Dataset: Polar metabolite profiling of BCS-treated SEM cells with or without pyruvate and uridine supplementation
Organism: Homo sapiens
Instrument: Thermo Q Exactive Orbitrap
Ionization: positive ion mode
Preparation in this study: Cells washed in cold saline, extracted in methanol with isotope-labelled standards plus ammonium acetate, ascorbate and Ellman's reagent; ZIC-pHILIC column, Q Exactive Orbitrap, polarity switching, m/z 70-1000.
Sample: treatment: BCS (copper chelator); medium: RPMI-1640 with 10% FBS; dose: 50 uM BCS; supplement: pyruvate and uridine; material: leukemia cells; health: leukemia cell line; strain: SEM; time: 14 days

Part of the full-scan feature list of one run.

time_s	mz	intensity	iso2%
349	166.097	4.6e4	-
349	365.204	4.3e4	-
349	384.293	3.7e4	-
351	269.099	4.2e5	-
351	173.055	2.9e5	-
351	130.061	2.7e5	-
351	404.980	1.7e5	-
351	284.098	1.6e5	-
351	310.110	9.4e4	-
351	285.093	9.1e4	-
351	361.122	8.8e4	-
351	664.453	8.2e4	-
351	203.055	7.3e4	-
351	830.900	7.2e4	-
351	789.611	7.2e4	-
351	337.009	6.9e4	-
351	691.988	6.4e4	-
351	190.082	6.0e4	-
351	158.081	5.9e4	-
351	502.242	5.0e4	-
351	227.127	4.9e4	-
351	336.324	4.9e4	-
351	762.588	4.8e4	-
351	85.028	4.7e4	-
351	155.045	3.7e4	-
352	283.037	3.7e5	-
352	241.059	2.2e5	-
352	245.065	2.0e5	-
352	532.438	1.3e5	-
352	207.061	1.2e5	-
352	124.039	1.1e5	-
352	388.985	9.2e4	-
352	214.180	8.9e4	-
352	118.080	8.5e4	-
352	193.158	6.8e4	-
352	154.086	6.7e4	-
352	200.128	6.4e4	-
352	733.999	4.9e4	-
352	227.138	4.6e4	-
352	165.113	4.5e4	-
